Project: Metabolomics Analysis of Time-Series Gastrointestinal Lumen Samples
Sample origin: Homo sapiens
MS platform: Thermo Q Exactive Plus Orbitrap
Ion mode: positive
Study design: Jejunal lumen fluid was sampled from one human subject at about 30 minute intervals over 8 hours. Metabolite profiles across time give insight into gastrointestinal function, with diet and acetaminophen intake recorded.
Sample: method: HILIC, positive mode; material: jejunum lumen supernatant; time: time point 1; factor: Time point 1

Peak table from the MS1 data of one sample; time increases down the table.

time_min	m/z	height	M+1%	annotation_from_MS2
0.12	74.0965	3.0e6	-
0.13	74.0965	3.0e6	-
0.14	88.0758	3.2e6	-
0.15	74.0965	2.9e6	-
0.18	83.0605	5.5e6	-
0.18	74.0965	3.1e6	-
0.19	88.0758	3.2e6	-
0.20	83.0605	5.6e6	-
0.22	74.0966	2.5e6	-
0.26	88.0758	3.3e6	-
0.26	74.0965	2.8e6	-
0.28	83.0605	5.6e6	-
0.28	74.0965	2.9e6	-
0.30	74.0965	2.7e6	-
0.32	74.0965	2.6e6	-
0.34	83.0605	5.4e6	-
0.35	88.0758	3.1e6	-
0.36	88.0758	3.2e6	-
0.38	83.0605	5.4e6	-
0.39	88.0759	3.2e6	-
0.40	74.0965	2.7e6	-
0.41	88.0758	3.2e6	-
0.41	83.0605	5.6e6	-
0.47	88.0758	3.2e6	-
0.51	141.0006	2.7e6	6
0.53	83.0605	5.6e6	-
0.53	88.0758	3.3e6	-
0.54	88.0759	2.9e6	-
0.54	74.0965	2.5e6	-
0.55	83.0605	5.5e6	-
0.55	74.0965	2.4e6	-
0.57	74.0965	2.4e6	-
0.59	83.0605	5.6e6	-
0.63	88.0759	3.0e6	-
0.63	74.0965	2.5e6	-
0.64	141.0006	2.6e6	-
0.65	88.0759	2.9e6	-
0.66	74.0965	2.4e6	-
0.68	88.0758	3.2e6	-
0.68	141.0006	2.5e6	-
0.70	118.0653	3.0e6	-
0.70	88.0758	3.2e6	-
0.73	88.0759	3.2e6	-
0.76	83.0605	5.7e6	-
0.76	74.0965	2.4e6	-
0.78	88.0758	3.1e6	-
0.78	141.0006	2.7e6	-
0.79	88.0758	3.2e6	-
0.81	74.0965	2.3e6	-
0.83	141.0006	2.7e6	-
0.84	88.0758	3.2e6	-
0.85	74.0965	2.5e6	-
0.87	74.0965	2.3e6	-
0.88	74.0965	2.3e6	-
0.90	83.0605	5.6e6	-
0.91	88.0758	3.1e6	-
0.94	663.4550	1.0e7	48
0.94	536.1663	1.0e7	49
0.94	708.5126	8.5e6	46
0.94	680.4813	7.6e6	44
0.94	610.1853	2.5e6	54
0.96	419.3162	3.1e6	25	C26H43O4+
0.96	391.2849	3.2e6	28
0.99	74.0965	2.2e6	-
1.01	304.1761	2.3e6	15
1.03	338.3423	1.5e8	25
1.03	675.6773	2.0e7	48	C44H87N2O2+
1.04	226.1806	3.9e7	13	C13H24NO2+
1.04	228.1963	1.7e7	14
1.04	244.1913	1.1e7	14	C13H26NO3+
1.04	208.1700	5.3e6	12	C13H22NO+
1.04	209.1541	4.1e6	13	C13H21O2+
1.04	336.3268	2.6e6	25	C22H42NO+
1.05	252.0872	2.9e7	14	Cirsiumaldehyde, C12H10O5 [M+NH4]+
1.05	158.1543	2.8e7	9
1.05	235.0606	1.8e7	13
1.05	247.2273	7.6e6	14	C14H31O3+
1.05	431.3851	7.5e6	24
1.05	264.2539	4.1e6	16	C14H34NO3+
1.05	118.0653	3.0e6	-
1.05	280.1186	3.6e6	17
1.05	354.3373	2.7e6	22	C22H44NO2+
1.09	74.0965	2.3e6	-
1.11	207.1595	7.2e6	11	C10H23O4+
1.13	88.0759	3.1e6	-
1.13	228.1963	2.2e7	14	C13H26NO2+
1.13	273.2542	6.0e6	15	C15H33N2O2+
1.15	214.1803	2.4e6	12
1.17	118.0653	2.8e6	-
1.18	88.0758	3.1e6	-
1.21	341.2806	2.3e7	21	CUDA (internal standard), C19H36N2O3 [M+H]+
1.22	135.1018	5.6e6	6
1.22	88.0759	3.0e6	-
1.22	172.1335	3.9e6	10	C9H18NO2+
1.24	141.0006	2.6e6	-
1.24	74.0965	2.2e6	-
1.26	80.0496	2.6e7	6
1.27	118.0653	2.9e6	-
1.27	195.0882	3.3e7	8
1.27	122.0966	9.2e6	10	C8H12N+
1.27	193.1440	2.7e6	8	C9H21O4+
1.28	204.1446	7.1e6	7
1.32	88.0759	4.1e6	5
1.33	123.1170	3.4e6	11	C9H15+
1.35	83.0605	5.4e6	-
1.38	259.0720	3.3e6	14	C13H11N2O4+
1.40	88.0759	3.1e6	-
1.40	83.0606	4.9e6	-
1.41	244.1913	1.1e7	14	C13H26NO3+
1.41	226.1806	6.8e6	13
1.41	289.2492	4.2e6	14	C15H33N2O3+
1.43	109.0286	1.4e7	6	C6H5O2+
1.43	246.1341	1.1e7	12
1.43	201.0761	1.1e7	10	C9H13O5+
1.43	218.1027	9.9e6	10	C9H16NO5+
1.43	223.0582	3.7e6	10
1.44	118.0653	2.8e6	-
1.44	114.0916	1.5e7	6
1.49	124.0760	5.7e6	7
1.51	141.0006	2.4e6	-
1.53	229.1552	2.1e7	13	C11H21N2O3+
1.53	123.1170	3.3e6	-	C9H15+
1.53	118.0653	3.0e6	-
1.53	274.2131	2.7e6	-	C13H28N3O3+
1.54	96.0445	2.7e8	7
1.54	110.0602	5.9e6	6
1.54	170.1179	2.4e6	9
1.54	122.0966	1.0e7	9	C8H12N+
1.55	83.0605	6.2e6	6
1.56	169.0610	5.6e7	8	C7H9N2O3+
1.56	214.1184	3.1e7	9
1.56	186.0877	2.1e7	8
1.56	191.0430	3.6e6	6	C7H8N2NaO3+
1.59	111.0554	2.6e6	5	C5H7N2O+
1.61	100.0758	1.6e8	0
1.61	101.0791	9.6e6	2
1.61	199.1444	2.3e6	11
1.62	88.0758	3.4e6	-
1.63	168.0771	2.2e6	8
1.63	101.0792	3.1e6	-
1.64	88.0759	3.3e6	-
1.65	195.1231	2.9e7	8
1.65	212.1498	3.0e6	9
1.67	118.0653	2.8e6	-
1.67	141.0006	2.5e6	9
1.70	239.1494	5.1e6	10	C10H23O6+
1.70	256.1760	3.2e6	10	C10H22O6 [M+NH4]+
1.71	110.0603	2.3e7	6
1.71	151.0968	9.2e6	7
1.71	168.1234	4.0e6	6
1.71	88.0759	3.1e6	-
1.71	196.1551	2.2e6	9
1.73	83.0605	5.8e6	-
1.74	368.4258	3.2e6	27
1.77	332.3318	2.2e6	24	C23H42N+
1.78	118.0653	2.9e6	-
1.78	123.0555	1.1e7	6
1.79	181.0723	7.7e6	8
1.79	88.0758	3.2e6	-
1.80	122.0966	1.0e7	-	C8H12N+
1.80	83.0605	6.0e6	-
1.82	88.0758	3.0e6	-
1.84	88.0759	3.0e6	-
1.84	141.0006	2.5e6	-
1.85	110.0603	2.4e7	7
1.85	83.0605	5.7e6	-
1.87	118.0653	2.8e6	-
1.88	139.0505	5.8e6	7
1.88	83.0605	5.7e6	-
1.88	121.0399	3.7e6	6	C6H5N2O+
1.94	122.0967	1.0e7	-	C8H12N+
1.94	100.0759	9.9e6	-
1.94	83.0605	5.5e6	6
1.95	118.0654	2.8e6	-
1.97	185.1289	5.0e6	11	C9H17N2O2+
2.03	118.0653	2.8e6	-
2.07	227.1759	1.3e7	13	C12H23N2O2+
2.07	118.0654	3.0e6	-
2.07	141.0007	2.6e6	-
2.08	83.0605	5.9e6	-
2.10	214.2532	2.5e6	13
2.12	230.2485	4.4e6	15
2.17	118.0654	2.8e6	-
2.19	118.0654	2.9e6	-
2.23	83.0605	5.6e6	-
2.26	118.0654	2.9e6	-
2.31	122.0967	1.4e7	9	C8H12N+
2.31	338.3425	2.3e6	21
2.34	88.0759	3.0e6	-
2.35	83.0605	5.4e6	-
2.37	83.0606	5.0e6	-
2.38	118.0654	2.8e6	-
2.41	83.0605	5.6e6	-
2.43	88.0759	3.3e6	-
2.44	118.0653	2.9e6	-
2.45	100.0759	1.0e7	7
2.45	88.0759	3.1e6	-
2.47	118.0653	2.8e6	-
2.48	122.0967	9.0e6	-	C8H12N+
2.54	83.0605	5.3e6	-
2.56	118.0653	2.9e6	-
2.56	122.0967	9.5e6	-	C8H12N+
2.60	83.0605	5.4e6	-
2.62	118.0654	2.6e6	-
2.64	88.0759	3.2e6	-
2.65	130.1593	1.5e7	10
2.65	83.0605	5.5e6	-
2.65	96.0446	3.0e6	-
2.66	88.0759	3.2e6	-
2.67	130.1594	2.4e7	0
2.67	131.1627	2.2e6	4
2.68	122.0967	8.0e6	-	C8H12N+
2.69	96.0446	4.9e6	6
2.69	118.0654	2.9e6	-
2.71	118.0654	2.9e6	-
2.73	88.0759	3.2e6	-
2.74	83.0605	5.5e6	-
2.76	88.0759	3.1e6	-
2.77	118.0654	2.9e6	-
2.78	83.0605	5.7e6	-
2.79	83.0606	5.7e6	-
2.83	100.0759	9.7e6	-
2.84	118.0654	2.9e6	-
2.85	100.0759	9.7e6	-
2.85	122.0967	8.7e6	0	C8H12N+
2.87	83.0605	5.6e6	-
2.90	61.0399	1.1e7	-
2.90	61.0399	1.8e7	-
2.90	88.0759	3.2e6	-
2.93	61.0400	4.1e7	0
2.93	122.0967	8.8e6	-	C8H12N+
2.94	118.0654	3.0e6	-
2.97	61.0400	2.7e7	0
2.98	118.0654	2.8e6	-
2.99	83.0605	5.5e6	-
2.99	118.0654	2.7e6	-
3.00	61.0399	8.3e6	-
3.02	88.0759	3.2e6	-
3.03	118.0653	2.9e6	-
3.03	61.0399	3.2e6	-
3.05	118.0654	2.6e6	-
3.08	118.0654	2.8e6	-
3.08	83.0605	5.7e6	-
3.12	118.0654	2.9e6	-
3.13	122.0967	9.3e6	-	C8H12N+
3.13	334.1504	5.1e6	14	C14H24NO8+
3.14	83.0605	5.7e6	-
3.14	88.0759	3.3e6	-
3.14	118.0654	2.8e6	-
3.17	83.0605	5.6e6	-
3.17	88.0759	3.1e6	-
3.18	122.0967	9.0e6	-	C8H12N+
3.23	431.3942	2.9e6	26
3.24	141.0007	2.7e6	-
3.25	83.0605	5.6e6	-
3.26	150.1430	1.4e7	-
3.27	118.0654	3.0e6	-
3.29	100.0759	1.0e7	-
3.31	306.1191	4.7e6	-	C12H20NO8+
3.32	151.1464	3.2e6	4
3.32	150.1430	4.2e7	0
3.33	122.0967	1.1e7	-	C8H12N+
3.37	122.0967	1.2e7	9	C8H12N+
3.37	118.0654	2.8e6	-
3.41	403.3621	2.5e6	-
3.43	83.0605	5.9e6	-
3.44	118.0654	2.8e6	-
3.46	83.0605	6.7e6	-
3.47	88.0759	3.3e6	-
3.48	83.0605	6.9e6	-
3.52	88.0759	3.2e6	-
3.52	118.0653	2.9e6	-
3.57	88.0759	3.1e6	-
3.58	122.0967	9.1e6	10	C8H12N+
3.58	118.0654	2.8e6	-
3.61	88.0759	3.3e6	-
3.63	122.0967	9.1e6	-	C8H12N+
3.64	83.0605	5.2e6	-
3.64	88.0759	3.1e6	-
3.66	375.3306	2.9e6	26
3.68	118.0654	2.8e6	-
3.70	83.0605	5.5e6	-
3.79	102.1280	7.6e6	7	C6H16N+
3.81	88.0759	3.1e6	-
3.81	139.0505	2.2e6	7
3.82	83.0605	4.8e6	-
3.82	118.0654	2.9e6	-
3.84	83.0606	4.6e6	-
3.84	122.0967	8.9e6	-	C8H12N+
3.85	88.0759	3.2e6	-
3.88	83.0605	5.0e6	-
3.90	83.0605	5.3e6	-
3.91	88.0759	3.4e6	-
3.93	122.0967	8.6e6	-	C8H12N+
3.96	118.0654	3.0e6	-
3.99	118.0654	2.9e6	-
4.01	122.0967	8.6e6	-	C8H12N+
4.02	83.0605	5.2e6	-
4.04	88.0759	3.3e6	-
4.04	118.0654	2.7e6	-
4.04	83.0605	5.2e6	-
4.07	88.0759	3.2e6	-
4.07	141.0007	2.7e6	7
4.08	122.0967	8.6e6	9	C8H12N+
4.08	118.0654	2.8e6	-
4.12	306.1191	3.9e6	13	C12H20NO8+
4.12	88.0759	3.3e6	-
4.13	334.1504	3.4e6	17
4.13	311.0745	2.2e6	14
4.14	118.0654	2.9e6	-
4.15	88.0759	3.2e6	-
4.16	83.0605	5.5e6	-
4.19	100.0759	1.0e7	-
4.19	88.0759	3.2e6	-
4.21	118.0654	2.9e6	-
4.23	83.0605	5.5e6	-
4.26	83.0605	5.5e6	-
4.29	88.0759	3.2e6	-
4.30	118.0653	2.8e6	-
4.35	118.0654	2.9e6	-
4.36	122.0967	9.7e6	-	C8H12N+
4.36	83.0605	5.7e6	-
4.36	306.1191	4.9e6	14	C12H20NO8+
4.36	334.1504	3.4e6	16
4.36	311.0745	3.0e6	14	C12H16NaO8+
4.36	88.0759	3.2e6	-
4.39	122.0967	9.9e6	-	C8H12N+
4.40	88.0759	3.2e6	-
4.45	118.0653	2.5e6	-
4.50	83.0605	6.2e6	-
4.50	118.0654	2.9e6	-
4.54	83.0605	6.4e6	5
4.57	88.0759	3.4e6	-
4.59	118.0654	3.1e6	-
4.65	122.0967	1.1e7	9	C8H12N+
4.65	88.0759	3.5e6	-
4.66	69.0449	8.0e6	-
4.67	69.0449	1.2e7	-
4.68	306.1191	5.1e6	12	C12H20NO8+
4.68	100.1123	3.1e6	-
4.69	334.1504	6.6e6	17
4.70	69.0449	2.6e7	3
4.72	83.0605	6.6e6	-
4.73	94.0653	2.0e7	3	C6H8N+
4.75	291.2365	8.2e6	16
4.76	214.0857	2.5e6	-
4.76	118.0654	3.2e6	-
4.76	225.1239	2.7e6	12	C11H17N2O3+
4.77	94.0653	1.5e8	7	C6H8N+
4.78	88.0759	3.3e6	-
4.80	100.0759	9.4e6	-
4.80	102.1280	2.3e6	-	C6H16N+
4.81	95.0686	9.3e6	-
4.82	74.0966	2.1e7	5
4.83	286.2748	1.9e7	18
4.83	136.0622	6.8e6	6	C5H6N5+
4.83	268.2643	4.2e6	19	C17H34NO+
4.83	74.0966	2.2e7	5
4.86	83.0606	6.7e6	-
4.86	118.0654	3.0e6	-
4.88	74.0966	3.8e6	-
4.90	286.2749	7.7e6	17
4.90	74.0965	2.3e6	-
4.91	74.0966	2.8e6	-
4.93	118.0654	3.0e6	-
4.94	122.0967	8.5e6	-	C8H12N+
4.95	83.0606	7.0e6	5
4.98	336.1662	2.7e6	17
4.98	308.1348	2.3e6	13
4.98	144.9825	2.3e6	-
5.00	334.1505	8.3e6	17
5.00	306.1192	5.4e6	15	C12H20NO8+
5.00	311.0746	2.4e6	15
5.03	122.0967	7.8e6	0	C8H12N+
5.05	83.0606	7.0e6	6
5.08	118.0653	3.1e6	-
5.09	114.0665	2.7e7	4
5.10	230.1447	4.6e6	8
5.10	139.0673	2.9e6	3
5.11	117.0852	2.0e8	4
5.11	233.1633	2.2e7	8
5.11	118.0822	2.3e6	8
5.14	100.0759	9.3e6	-
5.14	83.0605	7.3e6	-
5.14	88.0759	3.4e6	-
5.14	141.0007	3.0e6	-
5.15	102.1280	2.8e6	8	C6H16N+
5.16	114.0665	2.8e6	-
5.19	124.0760	2.3e6	9
5.22	83.0606	6.8e6	-
5.22	88.0760	3.2e6	-
5.24	118.0654	3.2e6	-
5.24	88.0759	3.2e6	-
5.24	132.1023	9.9e6	7	C6H14NO2+
5.24	115.0757	3.2e6	6	C6H11O2+
5.29	392.2554	5.0e6	21
5.29	144.9825	2.2e6	-
5.33	104.1072	9.0e7	0	C5H14NO [M]+
5.33	118.0654	3.2e6	-
5.34	113.1637	8.5e7	0
